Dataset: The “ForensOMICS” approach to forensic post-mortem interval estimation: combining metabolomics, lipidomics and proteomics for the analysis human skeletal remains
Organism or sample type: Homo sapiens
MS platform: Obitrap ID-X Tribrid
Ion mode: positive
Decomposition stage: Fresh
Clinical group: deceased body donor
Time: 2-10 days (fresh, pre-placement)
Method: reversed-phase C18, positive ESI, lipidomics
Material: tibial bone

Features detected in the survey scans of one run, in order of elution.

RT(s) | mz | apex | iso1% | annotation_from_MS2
488 | 925.7091 | 2.5e6 | 61 |
491 | 968.7380 | 2.8e6 | - |
491 | 738.6237 | 3.4e6 | - |
491 | 750.5873 | 3.0e6 | 40 |
493 | 762.6003 | 1.9e7 | 42 | PC 34:0, C42H84NO8P [M+H]+
493 | 768.6338 | 5.5e6 | 55 |
493 | 736.6086 | 5.1e6 | 41 |
493 | 822.6804 | 4.6e6 | 50 |
493 | 764.6396 | 4.3e6 | 44 |
493 | 796.6641 | 4.3e6 | 56 |
493 | 726.5873 | 4.2e6 | 47 |
493 | 851.7126 | 3.0e6 | - |
493 | 550.6284 | 1.0e7 | 43 |
493 | 794.6492 | 5.3e6 | 53 |
493 | 752.6026 | 4.5e6 | 45 | C44H78O8 [M+NH4]+
493 | 740.6029 | 3.9e6 | - |
496 | 788.6159 | 3.2e7 | 52 | C44H87NO8P+
496 | 792.6340 | 5.1e6 | 49 |
497 | 759.6370 | 3.5e7 | 46 | C43H87N2O6P [M+H]+
497 | 945.7566 | 4.4e6 | - |
497 | 820.6646 | 4.3e6 | 52 |
497 | 782.6148 | 3.0e6 | 54 |
497 | 846.6802 | 3.0e6 | - |
498 | 818.6496 | 3.7e6 | 50 |
499 | 811.6680 | 5.9e7 | 54 | SM 42:3;O2, C47H91N2O6P [M+H]+
499 | 944.7536 | 6.5e6 | - |
501 | 728.6030 | 6.3e6 | 49 |
501 | 785.6525 | 2.5e7 | 49 | C45H90N2O6P+
501 | 938.7636 | 1.3e7 | 68 |
501 | 740.6032 | 7.4e6 | 62 |
501 | 968.7383 | 2.7e6 | - |
501 | 712.6080 | 2.5e6 | 37 |
502 | 824.6598 | 9.7e6 | 55 |
503 | 836.6597 | 6.4e6 | 57 |
503 | 969.7383 | 2.9e6 | - |
503 | 964.7797 | 1.2e7 | 62 |
503 | 766.6185 | 8.3e6 | 52 |
503 | 848.6955 | 2.7e6 | 62 |
504 | 738.6238 | 3.0e6 | 51 |
504 | 992.8106 | 4.0e6 | 62 |
504 | 928.7583 | 3.7e6 | 64 |
505 | 584.5246 | 5.0e6 | 37 | DG 32:1, C35H66O5 [M+NH4]+
505 | 575.5031 | 4.9e6 | 39 |
508 | 615.4932 | 2.7e6 | 36 |
508 | 610.5401 | 2.1e7 | 44 |
508 | 728.6031 | 8.9e6 | 52 |
508 | 742.6190 | 4.1e6 | 48 |
508 | 827.7120 | 2.6e6 | 50 |
509 | 977.8190 | 3.2e6 | - |
509 | 754.6531 | 4.2e6 | 42 |
509 | 768.6331 | 4.1e6 | - |
510 | 726.6241 | 9.2e6 | 49 |
510 | 759.5738 | 3.3e6 | 65 |
511 | 754.6185 | 4.2e7 | 50 |
512 | 752.6393 | 1.0e7 | 50 | C45H86NO7+
512 | 850.6749 | 6.3e6 | 63 |
512 | 862.6751 | 4.4e6 | 54 |
512 | 792.6339 | 4.0e6 | 57 |
512 | 890.7064 | 3.3e6 | 58 |
512 | 954.7546 | 2.6e6 | - |
513 | 780.6341 | 4.8e7 | 54 |
513 | 808.6645 | 1.3e7 | 53 | HexCer 42:3;O2, C48H89NO8 [M+H]+
513 | 853.7271 | 5.9e6 | 53 |
513 | 785.5893 | 3.7e6 | 64 |
515 | 566.5503 | 6.9e6 | 43 | Cer 36:1;O2, C36H71NO3 [M+H]+
515 | 601.5189 | 4.5e6 | 43 |
515 | 826.6746 | 4.5e6 | 41 |
515 | 548.5400 | 3.6e6 | 40 |
515 | 916.7221 | 3.2e6 | 53 |
515 | 664.5871 | 2.9e6 | 46 |
515 | 636.5559 | 4.2e7 | 42 | DG 36:3, C39H70O5 [M+NH4]+
517 | 799.6684 | 1.2e7 | 45 | C46H92N2O6P+
517 | 716.6184 | 3.5e6 | - | C45H82NO5+
517 | 871.7397 | 2.6e6 | - |
518 | 948.7843 | 2.0e7 | 62 |
518 | 838.6756 | 1.6e7 | 55 |
518 | 927.7255 | 4.2e6 | 47 |
518 | 870.7350 | 4.0e6 | - |
518 | 712.5721 | 3.3e6 | - |
519 | 866.7051 | 5.4e6 | 59 |
519 | 976.8148 | 5.2e6 | - |
519 | 869.7229 | 3.2e6 | - |
519 | 901.7111 | 2.8e6 | - |
520 | 806.6498 | 1.5e7 | 57 | C48H88NO8+
520 | 864.6911 | 8.7e6 | 60 |
520 | 773.6527 | 7.5e6 | 48 |
520 | 834.6811 | 4.5e6 | 59 |
520 | 910.7300 | 3.1e6 | - |
520 | 922.7685 | 3.1e7 | 58 |
520 | 896.7529 | 2.0e7 | 56 |
520 | 940.7793 | 1.3e7 | 59 |
520 | 968.8087 | 6.1e6 | 56 |
520 | 958.8048 | 2.9e6 | - |
522 | 920.7533 | 1.8e7 | 58 |
522 | 966.7946 | 8.4e6 | 59 |
522 | 748.6203 | 3.0e6 | 47 |
522 | 994.8260 | 2.7e6 | 71 |
523 | 894.7373 | 7.9e6 | 71 |
523 | 974.8002 | 4.8e6 | - |
523 | 937.7499 | 3.4e6 | - |
524 | 726.5877 | 1.6e7 | 48 |
525 | 796.6651 | 1.2e7 | 55 |
525 | 852.6904 | 2.5e6 | - |
527 | 752.6030 | 9.7e6 | 52 |
527 | 750.6241 | 3.5e6 | 51 |
527 | 754.6180 | 1.6e7 | 45 |
528 | 820.6655 | 1.5e7 | 57 |
528 | 776.6395 | 2.7e6 | 60 |
528 | 952.8121 | 5.1e6 | 58 |
528 | 978.8299 | 3.6e6 | - |
528 | 975.8036 | 3.3e6 | - |
529 | 740.6028 | 3.5e6 | 49 |
529 | 726.6241 | 2.7e6 | 44 |
529 | 846.6808 | 6.3e6 | 69 |
531 | 712.6085 | 3.3e6 | 50 |
531 | 962.8358 | 2.5e6 | 53 |
532 | 565.5665 | 5.3e6 | 46 | C36H73N2O2+
533 | 738.6242 | 1.5e7 | 48 |
534 | 766.6536 | 9.8e6 | 47 |
534 | 824.6950 | 5.9e6 | - |
535 | 764.6394 | 1.7e7 | 52 |
535 | 822.6798 | 1.1e7 | 56 |
535 | 792.6700 | 9.8e6 | 54 |
535 | 740.6370 | 4.2e6 | 47 |
535 | 850.7104 | 9.4e6 | - |
537 | 820.6649 | 9.8e6 | 58 |
538 | 813.6835 | 1.7e8 | 52 | C47H93N2O6P [M+H]+
538 | 848.6956 | 1.3e7 | 53 | C51H94NO8+
538 | 835.6665 | 3.9e6 | 55 |
538 | 874.7117 | 7.3e6 | 62 | C53H96NO8+
538 | 846.6803 | 6.5e6 | 69 |
538 | 851.7145 | 5.2e6 | - |
538 | 910.7699 | 3.2e6 | - |
541 | 787.6680 | 1.1e8 | 51 |
541 | 818.6859 | 3.8e6 | 64 |
542 | 756.6339 | 1.9e7 | 51 |
542 | 770.6482 | 1.2e7 | 54 |
542 | 790.6549 | 8.3e6 | 56 |
542 | 903.7453 | 5.5e6 | - |
542 | 855.7422 | 3.5e6 | 51 |
542 | 728.6395 | 3.1e6 | 52 |
542 | 936.7863 | 2.5e6 | 70 |
542 | 768.6340 | 1.9e7 | 49 |
542 | 876.7266 | 1.4e7 | 50 |
542 | 796.6636 | 9.8e6 | - |
542 | 782.6857 | 6.3e6 | 51 |
543 | 755.6584 | 1.1e7 | - |
543 | 881.7595 | 6.1e6 | 47 |
543 | 740.6392 | 4.8e6 | 54 |
543 | 794.6494 | 1.4e7 | 53 | C47H84O8 [M+NH4]+
543 | 785.6626 | 3.4e6 | 26 |
544 | 811.6832 | 9.3e6 | 28 |
545 | 940.7790 | 1.1e7 | 58 |
545 | 902.7428 | 9.1e6 | - |
546 | 898.7677 | 8.6e6 | 53 |
546 | 901.7270 | 2.6e6 | - |
547 | 577.5191 | 6.1e6 | 39 | C37H70O5 [M+H-H2O]+
548 | 924.7848 | 4.8e7 | 62 |
548 | 929.7428 | 8.0e6 | 38 |
548 | 612.5562 | 2.1e7 | 42 | DG 34:1, C37H70O5 [M+NH4]+
548 | 548.5040 | 3.2e6 | 49 |
550 | 782.6505 | 1.1e8 | 52 | HexCer 40:2;O2, C46H87NO8 [M+H]+
550 | 638.5721 | 5.8e7 | 43 | DG 36:2, C39H72O5 [M+NH4]+
550 | 950.8002 | 4.0e7 | 64 |
550 | 754.6555 | 2.5e7 | 47 | C45H88NO7+
550 | 603.5349 | 1.3e7 | 38 | C39H72O5 [M+H-H2O]+
550 | 787.6055 | 8.9e6 | 50 |
550 | 798.6799 | 4.4e6 | - |
550 | 643.5273 | 2.6e6 | 45 |
550 | 918.7383 | 8.7e6 | 73 |
550 | 955.7578 | 5.8e6 | 47 |
551 | 840.6915 | 4.6e6 | 65 |
551 | 808.6660 | 7.7e7 | 57 |
551 | 780.6710 | 1.8e7 | 55 | C47H90NO7+
551 | 813.6208 | 5.6e6 | 47 |
552 | 836.6966 | 1.2e7 | 62 |
553 | 944.7540 | 6.5e6 | - |
553 | 815.6980 | 5.4e6 | 49 | SM 42:1;O2, C47H95N2O6P [M+H]+
553 | 698.6084 | 2.6e6 | 49 |
553 | 868.7218 | 4.2e6 | 73 |
553 | 916.7225 | 2.6e6 | 63 |
553 | 871.7373 | 2.5e6 | - |
554 | 776.6399 | 4.1e6 | 50 |
554 | 972.7841 | 3.5e6 | - |
554 | 968.8071 | 3.3e6 | 49 |
554 | 805.6739 | 2.8e6 | - |
554 | 834.6805 | 2.5e6 | - |
554 | 789.6838 | 4.4e6 | 48 | SM 40:0;O2, C45H93N2O6P [M+H]+
557 | 952.8117 | 1.6e7 | 39 |
557 | 938.7632 | 9.8e6 | 59 |
557 | 979.8352 | 4.4e6 | - |
557 | 830.6863 | 4.3e6 | 53 |
558 | 978.8308 | 6.7e6 | - |
558 | 594.5816 | 3.9e6 | 43 |
558 | 858.7167 | 2.9e6 | 50 |
559 | 778.6549 | 6.9e6 | - |
559 | 965.7832 | 4.7e6 | - |
559 | 900.7273 | 4.1e6 | - |
559 | 753.6428 | 2.5e6 | - |
560 | 801.6837 | 2.4e7 | 50 |
